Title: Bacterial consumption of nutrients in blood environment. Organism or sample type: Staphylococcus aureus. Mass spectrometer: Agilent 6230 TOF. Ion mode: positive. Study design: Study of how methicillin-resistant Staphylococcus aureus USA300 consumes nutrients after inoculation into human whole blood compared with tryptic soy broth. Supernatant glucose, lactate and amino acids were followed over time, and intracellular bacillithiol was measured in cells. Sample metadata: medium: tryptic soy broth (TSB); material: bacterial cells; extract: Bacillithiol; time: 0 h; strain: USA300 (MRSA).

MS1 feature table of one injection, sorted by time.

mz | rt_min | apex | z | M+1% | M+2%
532.016 | 5.79 | 1.3e4 | - | - | -
418.374 | 5.79 | 8.0e3 | - | - | -
355.012 | 5.80 | 3.2e4 | - | - | -
219.040 | 5.80 | 1.8e4 | - | - | -
202.218 | 5.80 | 1.2e4 | - | - | -
553.998 | 5.80 | 1.2e4 | - | - | -
256.302 | 5.80 | 7.6e3 | - | - | -
709.018 | 5.80 | 7.4e3 | - | - | -
236.059 | 5.80 | 7.3e3 | - | - | -
138.086 | 5.82 | 9.9e3 | - | - | -
280.186 | 5.82 | 8.6e3 | - | - | -
488.358 | 5.82 | 7.3e3 | - | - | -
574.290 | 5.84 | 1.8e4 | 1 | 34 | -
524.049 | 5.84 | 1.7e4 | - | - | -
546.032 | 5.84 | 1.4e4 | - | - | -
413.304 | 5.84 | 1.1e4 | - | - | -
568.013 | 5.84 | 9.9e3 | - | - | -
369.290 | 5.84 | 9.6e3 | - | - | -
846.569 | 5.84 | 8.5e3 | - | - | -
575.446 | 5.84 | 7.8e3 | - | - | -
358.256 | 5.84 | 7.5e3 | - | - | -
445.362 | 5.84 | 7.4e3 | - | - | -
347.048 | 5.85 | 3.1e4 | - | - | -
369.030 | 5.85 | 2.5e4 | - | - | -
539.387 | 5.85 | 1.6e4 | - | - | -
611.629 | 5.85 | 7.5e3 | - | - | -
538.065 | 5.87 | 1.9e4 | - | - | -
560.048 | 5.87 | 1.6e4 | - | - | -
369.246 | 5.87 | 1.4e4 | - | - | -
400.310 | 5.87 | 1.3e4 | - | - | -
295.206 | 5.87 | 1.2e4 | - | - | -
490.227 | 5.87 | 1.1e4 | - | - | -
349.178 | 5.87 | 1.0e4 | - | - | -
540.432 | 5.87 | 8.8e3 | - | - | -
318.231 | 5.87 | 8.2e3 | - | - | -
551.358 | 5.87 | 7.9e3 | - | - | -
296.152 | 5.87 | 7.7e3 | - | - | -
882.357 | 5.87 | 7.3e3 | - | - | -
582.028 | 5.89 | 1.1e4 | - | - | -
751.063 | 5.89 | 8.7e3 | - | - | -
